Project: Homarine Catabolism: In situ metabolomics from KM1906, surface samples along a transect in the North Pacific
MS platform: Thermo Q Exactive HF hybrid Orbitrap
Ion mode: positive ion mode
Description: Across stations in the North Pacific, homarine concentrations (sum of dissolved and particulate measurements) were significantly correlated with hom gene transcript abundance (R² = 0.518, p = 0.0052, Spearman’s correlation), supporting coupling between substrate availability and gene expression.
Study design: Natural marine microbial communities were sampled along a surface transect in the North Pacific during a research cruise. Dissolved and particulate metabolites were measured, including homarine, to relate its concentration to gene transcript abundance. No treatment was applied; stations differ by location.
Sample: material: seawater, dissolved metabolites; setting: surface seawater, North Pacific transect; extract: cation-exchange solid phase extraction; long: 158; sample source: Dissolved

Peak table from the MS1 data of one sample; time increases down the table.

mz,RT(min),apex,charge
139.027,11.40,6.5e4,-
206.102,11.42,5.6e4,-
141.113,11.42,4.9e4,-
252.046,11.42,1.8e4,-
198.149,11.42,1.6e4,-
109.076,11.42,1.6e4,-
84.045,11.44,2.2e4,-
390.965,11.44,1.4e4,-
155.043,11.45,3.0e4,-
145.097,11.45,2.5e4,-
159.065,11.45,1.6e4,-
115.087,11.45,1.6e4,-
133.061,11.47,3.9e4,-
208.127,11.47,2.1e4,-
556.989,11.48,2.8e4,-
556.843,11.48,2.0e4,-
496.979,11.50,2.4e4,-
189.087,11.50,2.0e4,-
151.097,11.50,1.9e4,-
227.266,11.50,1.8e4,-
727.086,11.51,4.7e4,-
452.977,11.51,2.5e4,-
139.050,11.51,2.0e4,-
564.144,11.51,1.6e4,-
89.060,11.51,1.6e4,-
381.298,11.51,1.5e4,-
275.143,11.51,1.5e4,-
509.011,11.53,5.1e4,1
60.058,11.53,4.3e4,-
705.104,11.53,4.3e4,-
749.068,11.53,3.2e4,-
73.085,11.53,2.0e4,-
212.165,11.53,1.7e4,-
133.105,11.53,1.7e4,-
72.045,11.53,1.6e4,-
131.163,11.53,1.5e4,-
652.935,11.53,1.4e4,-
432.030,11.54,6.9e4,1
430.996,11.54,5.4e4,-
530.992,11.54,4.1e4,-
374.041,11.54,3.0e4,-
415.017,11.54,2.9e4,-
63.064,11.54,2.6e4,-
765.071,11.54,2.4e4,-
99.056,11.56,7.4e4,-
634.966,11.56,3.2e4,-
416.051,11.56,3.1e4,-
570.985,11.56,2.8e4,-
656.948,11.56,2.3e4,-
391.012,11.56,2.2e4,-
193.095,11.56,2.1e4,-
333.056,11.56,1.8e4,-
212.056,11.56,1.7e4,-
458.994,11.56,1.6e4,-
564.985,11.56,1.5e4,-
97.065,11.57,1.6e4,-
314.147,11.57,1.6e4,-
202.180,11.57,1.6e4,-
253.946,11.57,1.5e4,-
412.994,11.59,2.1e4,-
475.999,11.59,1.9e4,-
117.066,11.61,6.9e4,-
60.058,11.61,3.3e4,-
648.962,11.61,2.5e4,-
106.053,11.61,1.6e4,-
162.076,11.61,1.5e4,-
309.108,11.64,2.2e4,-
176.139,11.64,2.1e4,-
209.154,11.64,1.6e4,-
87.045,11.68,1.8e4,-
360.181,11.68,1.8e4,-
477.869,11.68,1.7e4,-
316.955,11.70,2.6e4,-
203.103,11.70,1.9e4,-
200.968,11.70,1.6e4,-
358.201,11.70,1.6e4,-
105.043,11.72,5.9e4,-
166.065,11.72,2.8e4,-
294.877,11.72,1.7e4,-
147.984,11.72,1.6e4,-
413.872,11.72,1.5e4,-
212.212,11.73,1.8e4,-
473.898,11.73,1.7e4,-
374.853,11.73,1.7e4,-
478.866,11.75,5.2e4,1
300.977,11.75,3.0e4,-
318.939,11.75,2.0e4,-
230.175,11.75,1.6e4,-
219.936,11.75,1.5e4,-
240.918,11.76,6.4e4,-
552.871,11.76,3.1e4,-
384.403,11.76,2.2e4,-
457.880,11.76,1.8e4,-
301.884,11.76,1.7e4,-
159.996,11.76,1.7e4,-
398.913,11.76,1.6e4,-
280.163,11.76,1.5e4,-
126.053,11.76,1.5e4,-
278.995,11.78,3.0e4,-
220.925,11.78,1.8e4,-
153.091,11.78,1.8e4,-
153.077,11.78,1.5e4,-
131.163,11.78,1.4e4,-
150.014,11.79,6.8e4,-
155.107,11.79,1.5e4,-
396.395,11.79,1.5e4,-
288.290,11.79,1.5e4,-
188.128,11.81,1.7e4,-
92.071,11.81,1.6e4,-
101.060,11.82,1.5e4,-
360.150,11.84,2.3e4,-
120.003,11.87,3.5e4,-
144.081,11.87,1.8e4,-
85.051,11.89,2.9e4,-
124.041,11.89,2.8e4,-
107.061,11.89,1.9e4,-
332.185,11.89,1.5e4,-
73.040,11.89,1.4e4,-
94.046,11.90,1.5e4,-
201.033,11.92,3.9e4,-
136.062,11.92,1.9e4,-
333.056,11.92,1.8e4,-
121.076,11.92,1.5e4,-
315.921,11.93,4.5e4,-
268.250,11.93,3.2e4,-
128.082,11.93,1.6e4,-
352.909,11.95,2.7e4,-
357.880,11.95,2.6e4,-
192.024,11.95,2.5e4,-
223.015,11.95,1.9e4,-
366.109,11.95,1.8e4,-
314.147,11.95,1.8e4,-
142.948,11.95,1.7e4,-
315.301,11.95,1.7e4,-
214.006,11.95,1.6e4,-
212.033,11.95,1.6e4,-
148.035,11.95,1.4e4,-
334.090,11.96,2.8e4,-
456.883,11.96,1.7e4,-
130.061,11.96,1.5e4,-
277.098,11.98,2.5e4,-
179.064,11.98,1.8e4,-
135.067,11.98,1.6e4,-
379.862,11.98,1.6e4,-
84.045,12.01,3.2e4,-
169.122,12.01,1.8e4,-
130.050,12.03,3.1e4,-
280.900,12.04,3.4e4,-
285.119,12.04,2.5e4,-
256.166,12.04,1.5e4,-
321.166,12.04,1.5e4,-
274.894,12.06,3.1e4,-
274.996,12.06,2.6e4,-
360.324,12.06,1.5e4,-
261.952,12.06,1.5e4,-
259.951,12.06,1.5e4,-
128.107,12.07,1.6e4,-
321.914,12.07,1.5e4,-
358.877,12.09,2.8e4,-
155.118,12.09,1.6e4,-
128.144,12.09,1.4e4,-
156.991,12.11,6.9e4,-
158.986,12.11,2.4e4,-
322.867,12.11,2.1e4,-
316.023,12.11,1.7e4,-
298.909,12.12,2.2e4,-
284.295,12.12,1.8e4,-
176.103,12.14,5.7e4,-
275.928,12.14,4.9e4,-
399.891,12.14,4.7e4,-
198.085,12.14,4.2e4,-
159.076,12.14,3.3e4,-
380.859,12.14,2.0e4,-
183.975,12.14,1.9e4,-
198.950,12.14,1.8e4,-
66.035,12.14,1.7e4,-
289.139,12.14,1.7e4,-
203.956,12.15,6.3e4,-
422.869,12.15,3.1e4,-
140.021,12.15,2.6e4,-
274.910,12.15,2.5e4,-
299.943,12.15,2.4e4,-
473.897,12.15,1.8e4,-
477.869,12.15,1.5e4,-
107.061,12.15,1.5e4,-
80.948,12.17,1.9e4,-
318.896,12.17,1.6e4,-
447.347,12.17,1.4e4,-
122.007,12.20,4.6e4,-
77.039,12.20,2.9e4,-
106.972,12.20,2.4e4,-
207.018,12.20,1.5e4,-
304.900,12.21,2.3e4,-
212.033,12.21,1.6e4,-
199.991,12.23,2.8e4,-
179.010,12.23,1.5e4,-
134.045,12.25,6.5e4,-
178.009,12.25,5.1e4,-
219.098,12.25,2.2e4,-
143.011,12.25,1.5e4,-
186.944,12.26,3.1e4,-
126.066,12.26,1.8e4,-
171.959,12.26,1.5e4,-
296.918,12.28,2.1e4,-
398.913,12.28,1.8e4,-
258.916,12.28,1.8e4,-
151.097,12.28,1.5e4,-
100.040,12.28,1.5e4,-
202.933,12.31,2.0e4,-
206.102,12.31,1.8e4,-
204.931,12.31,1.7e4,-
129.957,12.33,1.9e4,-
120.972,12.34,3.2e4,-
357.099,12.34,1.6e4,-
629.093,12.39,1.9e4,-
132.077,12.39,1.5e4,-
433.104,12.41,5.9e4,-
398.124,12.41,3.7e4,-
211.042,12.41,3.2e4,-
460.125,12.41,3.0e4,-
77.039,12.41,2.9e4,-
417.126,12.41,2.4e4,-
455.085,12.41,2.3e4,-
161.129,12.41,2.2e4,-
505.092,12.41,2.1e4,-
360.150,12.41,1.8e4,-
374.137,12.41,1.7e4,-
169.122,12.41,1.4e4,-
400.222,12.42,5.9e4,-
418.160,12.42,3.9e4,-
462.124,12.42,3.0e4,-
649.108,12.42,2.8e4,-
477.105,12.42,2.6e4,-
495.116,12.42,2.5e4,-
278.203,12.42,1.5e4,-
815.284,12.44,2.2e4,-
256.165,12.44,1.9e4,-
459.095,12.44,1.8e4,-
392.116,12.44,1.8e4,-
110.060,12.44,1.6e4,-
375.139,12.45,3.9e4,-
337.153,12.45,3.6e4,-
92.071,12.45,2.7e4,-
89.042,12.45,2.5e4,-
370.184,12.45,2.0e4,-
102.067,12.45,1.8e4,-
72.045,12.45,1.6e4,-
747.269,12.45,1.6e4,-
107.086,12.45,1.5e4,-
726.347,12.47,5.0e4,-
730.299,12.47,4.5e4,-
141.113,12.47,4.4e4,-
374.195,12.47,4.3e4,-
545.111,12.47,3.6e4,-
238.107,12.47,2.1e4,-
627.145,12.47,2.1e4,-
135.067,12.47,1.8e4,-
588.234,12.48,5.5e4,-
455.123,12.48,2.4e4,-
755.044,12.48,2.0e4,-
227.262,12.48,1.9e4,-
304.248,12.48,1.7e4,-
176.139,12.48,1.6e4,-
60.058,12.50,4.3e4,-
725.344,12.50,2.0e4,-
166.050,12.50,1.7e4,-
515.163,12.51,4.3e4,-
195.122,12.51,1.9e4,-
125.082,12.51,1.5e4,-
343.154,12.51,1.5e4,-
543.162,12.53,6.3e4,-
311.057,12.53,4.7e4,-
520.176,12.53,3.2e4,-
248.029,12.53,2.2e4,-
346.066,12.53,2.0e4,-
230.248,12.53,2.0e4,-
227.081,12.53,1.8e4,-
109.076,12.53,1.7e4,-
239.128,12.53,1.5e4,-
329.979,12.53,1.4e4,-
243.059,12.55,5.3e4,-
571.152,12.55,5.1e4,-
264.007,12.55,4.3e4,-
202.032,12.55,3.9e4,-
544.214,12.55,3.3e4,-
537.145,12.55,2.9e4,-
499.185,12.55,2.2e4,-
151.097,12.55,1.7e4,-
190.008,12.55,1.5e4,-
549.170,12.56,6.7e4,-
226.047,12.56,2.9e4,-
333.039,12.58,4.3e4,-
593.133,12.58,2.5e4,-
204.979,12.58,2.2e4,-
355.021,12.58,1.8e4,-
185.056,12.58,1.6e4,-
113.060,12.58,1.5e4,-
228.998,12.59,6.0e4,-
108.081,12.59,1.7e4,-
73.085,12.59,1.4e4,-
265.041,12.61,3.5e4,-
175.027,12.61,2.3e4,-
242.025,12.61,2.1e4,-
570.146,12.61,1.6e4,-
182.997,12.61,1.6e4,-
224.014,12.63,4.1e4,-
215.988,12.63,2.5e4,-
383.010,12.63,2.0e4,-
436.343,12.63,1.8e4,-
174.034,12.63,1.7e4,-
382.130,12.63,1.6e4,-
178.123,12.63,1.5e4,-
258.021,12.64,3.1e4,-
361.028,12.64,2.0e4,-
358.201,12.64,1.6e4,-
208.049,12.64,1.5e4,-
172.024,12.66,3.5e4,-
293.031,12.66,2.3e4,-
369.135,12.66,1.9e4,-
190.057,12.67,4.8e4,-
236.039,12.67,2.3e4,-
273.986,12.67,2.1e4,-
232.968,12.67,1.9e4,-
252.004,12.67,1.7e4,-
512.945,12.67,1.5e4,-
411.000,12.69,1.6e4,-
280.003,12.69,1.6e4,-
197.009,12.69,1.5e4,-
181.011,12.70,1.8e4,-
278.969,12.72,3.2e4,-
165.068,12.72,1.9e4,-
89.060,12.73,1.7e4,-
124.097,12.73,1.5e4,-
187.006,12.78,2.8e4,-
416.374,12.78,1.7e4,-
227.258,12.78,1.6e4,-
212.056,12.80,3.5e4,-
278.995,12.80,1.9e4,-
358.877,12.80,1.7e4,-
164.921,12.80,1.5e4,-
318.896,12.81,1.5e4,-
344.892,12.81,1.5e4,-
378.862,12.83,3.4e4,-
473.897,12.83,2.2e4,-
228.033,12.83,2.1e4,-
360.324,12.83,1.5e4,-
340.348,12.83,1.5e4,-
356.880,12.84,6.4e4,1
247.997,12.84,3.3e4,-
353.906,12.84,2.2e4,-
300.977,12.84,2.1e4,-
73.040,12.84,1.7e4,-
204.033,12.86,7.3e4,-
60.058,12.86,4.1e4,-
315.921,12.86,3.8e4,-
198.950,12.86,1.7e4,-
212.936,12.86,1.5e4,-
299.943,12.88,2.0e4,-
298.909,12.88,1.9e4,-
179.010,12.88,1.5e4,-
240.918,12.89,6.1e4,-
275.928,12.89,3.7e4,-
316.954,12.89,1.9e4,-
416.847,12.89,1.8e4,-
203.956,12.91,7.0e4,-
130.958,12.91,1.5e4,-
402.884,12.92,3.9e4,-
106.053,12.92,1.6e4,-
218.895,12.92,1.5e4,-
151.097,12.94,1.8e4,-
227.201,12.94,1.5e4,-
360.181,12.95,1.5e4,-
300.885,12.97,6.9e4,-
398.913,12.97,2.3e4,-
208.127,12.97,1.9e4,-
100.040,12.97,1.5e4,-
358.201,12.97,1.5e4,-
140.959,12.99,7.6e4,-
382.877,12.99,5.2e4,-
375.938,12.99,1.5e4,-
314.886,13.00,1.9e4,-
197.009,13.02,1.5e4,-
122.547,13.02,1.5e4,-
274.960,13.05,2.0e4,-
322.867,13.05,1.8e4,-
383.877,13.05,1.5e4,-
120.972,13.06,3.6e4,-
375.887,13.06,1.8e4,-
502.881,13.06,1.6e4,-
131.162,13.06,1.5e4,-
315.986,13.11,2.4e4,-
556.842,13.11,1.8e4,-
185.154,13.11,1.7e4,-
416.861,13.11,1.5e4,-
140.959,13.13,6.5e4,-
124.041,13.13,2.4e4,-
436.342,13.13,1.7e4,-
470.938,13.13,1.7e4,-
94.045,13.13,1.4e4,-
106.972,13.14,2.1e4,-
